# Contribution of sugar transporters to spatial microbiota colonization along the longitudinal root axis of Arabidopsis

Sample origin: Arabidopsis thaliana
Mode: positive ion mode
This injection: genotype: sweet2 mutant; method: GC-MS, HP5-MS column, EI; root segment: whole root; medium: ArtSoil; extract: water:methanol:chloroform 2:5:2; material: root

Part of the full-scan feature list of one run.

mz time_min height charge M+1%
222.0 16.10 2.2e3 - -
231.1 16.11 8.1e3 - -
229.1 16.11 7.7e3 - -
143.0 16.11 6.3e3 - -
203.0 16.11 5.1e3 - -
91.0 16.11 4.3e3 - -
332.1 16.11 4.2e3 - -
155.0 16.11 3.9e3 - -
230.1 16.11 3.4e3 - -
177.0 16.11 2.5e3 - -
241.1 16.11 2.1e3 - -
317.1 16.11 1.9e3 - -
451.2 16.11 2.3e3 - -
89.0 16.12 3.2e3 - -
289.1 16.15 2.2e3 - -
288.1 16.16 4.8e3 - -
327.1 16.17 2.0e3 1 34
206.1 16.23 5.3e3 - -
134.0 16.24 3.9e3 - -
231.1 16.24 3.1e3 - -
317.1 16.24 2.3e3 - -
245.0 16.24 2.1e3 - -
393.2 16.24 1.0e4 1 41
441.2 16.24 8.2e3 1 38
456.2 16.24 7.3e3 - -
189.1 16.24 6.0e3 - -
161.0 16.24 3.6e3 - -
177.0 16.24 3.6e3 1 23
135.0 16.24 2.8e3 - -
163.0 16.24 2.0e3 - -
291.1 16.24 1.5e4 1 32
205.1 16.24 1.3e4 - -
293.1 16.24 8.4e3 1 30
507.3 16.24 8.1e3 1 48
143.0 16.24 6.1e3 - -
243.1 16.24 4.7e3 - -
190.1 16.24 4.4e3 - -
457.2 16.24 3.6e3 1 49
419.1 16.24 3.5e3 - -
203.1 16.24 3.4e3 - -
509.2 16.24 3.1e3 1 23
382.1 16.24 2.9e3 - -
157.0 16.24 2.9e3 - -
215.0 16.24 2.5e3 - -
420.1 16.24 1.9e3 - -
343.1 16.25 5.7e3 1 28
230.0 16.25 3.9e3 - -
145.1 16.25 2.4e3 - -
279.0 16.25 2.1e3 - -
341.0 16.26 9.4e3 1 36
461.0 16.26 2.5e3 1 48
417.1 16.26 2.5e3 - -
429.1 16.26 1.2e4 1 43
415.0 16.26 6.8e3 1 43
503.1 16.26 6.6e3 1 46
295.1 16.26 6.0e3 1 28
401.0 16.26 5.4e3 1 37
326.9 16.26 4.5e3 1 31
325.0 16.26 3.0e3 - -
505.1 16.26 2.6e3 - -
399.0 16.26 2.5e3 1 41
402.9 16.26 1.9e3 1 34
535.0 16.26 1.8e3 - -
358.1 16.27 1.4e4 1 27
117.0 16.36 6.5e3 1 17
132.0 16.36 3.5e3 - -
145.0 16.36 1.9e3 - -
327.2 16.36 5.3e3 1 29
361.1 16.41 3.1e3 - -
189.0 16.43 1.9e3 - -
157.0 16.43 4.2e3 1 18
129.0 16.43 4.0e3 - -
205.1 16.44 1.6e4 1 22
103.0 16.44 7.1e3 - -
262.1 16.44 3.7e3 - -
229.0 16.44 2.8e3 - -
327.3 16.44 1.3e4 1 31
89.0 16.44 2.3e3 - -
357.1 16.47 2.4e3 1 35
292.0 16.48 2.0e3 - -
299.0 16.48 2.0e3 - -
290.1 16.48 6.5e3 1 32
305.1 16.48 1.9e3 - -
217.1 16.50 1.2e4 - -
218.1 16.50 3.1e3 - -
316.1 16.50 1.2e4 1 29
202.0 16.50 4.2e3 - -
301.1 16.50 3.9e3 1 34
230.0 16.50 3.4e3 - -
216.0 16.50 1.8e3 - -
364.1 16.50 3.1e3 - -
204.0 16.54 4.3e3 - -
139.1 16.59 3.8e3 - -
97.1 16.59 3.4e3 - -
83.0 16.59 2.4e3 - -
229.1 16.59 2.2e3 - -
111.0 16.59 2.1e3 - -
125.0 16.59 1.8e3 - -
157.1 16.59 8.1e3 1 17
155.1 16.59 4.0e3 - -
